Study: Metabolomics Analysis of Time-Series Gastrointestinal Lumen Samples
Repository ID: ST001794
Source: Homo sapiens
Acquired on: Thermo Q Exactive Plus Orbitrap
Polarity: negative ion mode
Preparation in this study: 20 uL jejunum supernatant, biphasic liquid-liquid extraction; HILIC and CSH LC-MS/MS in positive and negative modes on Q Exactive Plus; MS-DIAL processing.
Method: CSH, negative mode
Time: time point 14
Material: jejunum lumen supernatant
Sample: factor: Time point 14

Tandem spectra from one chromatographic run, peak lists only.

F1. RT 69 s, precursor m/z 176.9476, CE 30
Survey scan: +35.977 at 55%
m/e	94.9790	156.9413	158.9368	176.9475
height	5	100	10	21

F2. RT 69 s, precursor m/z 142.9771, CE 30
m/e	85.5910	118.1198	142.9775
height	18	22	100

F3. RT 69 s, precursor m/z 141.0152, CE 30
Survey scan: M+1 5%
m/e	75.0293	75.3542	100.2300	109.9883
height	100	96	94	87

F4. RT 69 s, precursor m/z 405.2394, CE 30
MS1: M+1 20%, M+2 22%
m/e	140.8472	304.2058	306.2242	310.2270	333.8482	398.4386
height	51	100	53	47	50	49

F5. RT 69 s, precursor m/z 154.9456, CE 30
m/e	72.9914	154.9456
height	1	100

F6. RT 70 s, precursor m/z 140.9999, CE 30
m/e	82.7150	92.8744	112.7389
height	83	92	100

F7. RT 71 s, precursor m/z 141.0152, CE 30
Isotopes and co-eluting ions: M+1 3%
m/e	86.7402	114.8603	120.0420	141.0191
height	62	67	59	100

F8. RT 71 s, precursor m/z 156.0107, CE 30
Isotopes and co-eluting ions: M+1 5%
m/e	78.9715	79.9791	92.0489	156.0107
height	2	2	47	100

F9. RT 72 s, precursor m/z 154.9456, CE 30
m/e	154.9456	155.0342
height	100	1

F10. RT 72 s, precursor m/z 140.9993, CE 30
m/e	72.1378	101.6323
height	95	100

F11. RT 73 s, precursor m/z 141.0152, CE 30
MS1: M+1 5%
m/e	76.1986	141.0185
height	85	100

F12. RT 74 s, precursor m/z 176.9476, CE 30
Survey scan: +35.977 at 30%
m/e	94.9790	156.9413	158.9373	176.9471
height	10	100	8	17

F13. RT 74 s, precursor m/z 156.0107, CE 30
m/e	78.9717	79.9795	92.0489	156.0107
height	2	2	44	100

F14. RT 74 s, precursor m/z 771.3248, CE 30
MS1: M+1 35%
m/e	133.0275	135.0436	161.0226	173.0440	179.0331	335.0750	691.3611	771.3250
height	4	13	100	5	7	36	24	67

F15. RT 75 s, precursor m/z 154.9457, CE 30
m/e	154.9148	154.9456	154.9839
height	1	100	1

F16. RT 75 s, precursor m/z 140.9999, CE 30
m/e	86.7459	107.6612
height	100	93

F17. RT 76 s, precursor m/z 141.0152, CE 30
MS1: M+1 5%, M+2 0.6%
m/e	70.7003	73.5804	76.3480	79.9920	121.0415	141.0181
height	50	56	58	52	63	100

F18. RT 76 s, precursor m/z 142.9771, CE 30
m/e	88.2203	142.9778
height	51	100

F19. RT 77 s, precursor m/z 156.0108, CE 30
m/e	79.9795	92.0489	156.0108
height	2	48	100

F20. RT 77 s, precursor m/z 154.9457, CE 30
m/e	72.9912	154.9456
height	1	100

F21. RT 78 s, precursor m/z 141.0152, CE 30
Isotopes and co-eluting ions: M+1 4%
m/e	71.7231	94.5733	112.0482	132.3298
height	81	93	100	97

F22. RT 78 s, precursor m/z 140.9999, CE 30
m/e	71.5750	82.8465	87.3769	105.5488
height	75	74	69	100

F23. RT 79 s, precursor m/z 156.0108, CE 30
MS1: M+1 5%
m/e	78.9719	79.9796	92.0489	156.0107
height	2	2	50	100

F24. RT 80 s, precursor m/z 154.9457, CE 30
m/e	133.1697	154.9457
height	1	100

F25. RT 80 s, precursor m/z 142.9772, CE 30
m/e	81.4348	86.2420	142.9775
height	51	47	100

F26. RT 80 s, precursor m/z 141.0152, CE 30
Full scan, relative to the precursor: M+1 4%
m/e	71.9099	75.3150	101.8394
height	90	100	96

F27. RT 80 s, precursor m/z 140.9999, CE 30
m/e	98.9677	105.6721	114.2871
height	87	100	100

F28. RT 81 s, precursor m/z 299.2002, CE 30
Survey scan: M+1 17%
m/e	174.9906	217.0015	299.2001
height	1	2	100

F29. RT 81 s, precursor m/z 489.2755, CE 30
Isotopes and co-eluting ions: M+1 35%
m/e	283.1091	489.2759
height	100	3

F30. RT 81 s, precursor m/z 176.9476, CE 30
m/e	94.9789	156.9413	158.9368	176.9477
height	13	100	9	18

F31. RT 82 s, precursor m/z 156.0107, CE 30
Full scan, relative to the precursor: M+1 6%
m/e	78.9715	79.9795	92.0488	156.0108
height	4	2	47	100

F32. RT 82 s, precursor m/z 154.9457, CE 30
m/e	72.9913	75.9491	116.1236	154.9456
height	1	1	1	100

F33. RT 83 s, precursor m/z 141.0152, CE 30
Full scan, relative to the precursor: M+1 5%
m/e	87.8354	113.6829	119.2846	131.6799	138.3817	141.0186
height	55	63	59	66	66	100

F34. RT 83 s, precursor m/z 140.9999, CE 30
m/e	87.5084	98.9552
height	89	100

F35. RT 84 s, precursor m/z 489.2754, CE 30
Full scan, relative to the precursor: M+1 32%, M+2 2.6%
m/e	283.1091
height	100

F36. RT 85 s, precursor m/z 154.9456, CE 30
m/e	92.9623	154.9457
height	1	100

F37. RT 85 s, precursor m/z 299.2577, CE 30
m/e	299.0982	299.1173	299.2000	299.2607
height	1	1	100	3

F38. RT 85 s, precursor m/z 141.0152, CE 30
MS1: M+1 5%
m/e	128.2156	141.0187
height	98	100

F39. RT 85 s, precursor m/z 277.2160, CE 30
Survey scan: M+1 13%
m/e	277.1445	277.2159	277.2706	277.2861
height	1	100	1	1

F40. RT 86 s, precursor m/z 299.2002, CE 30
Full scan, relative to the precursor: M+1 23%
m/e	217.0019	299.2002
height	2	100
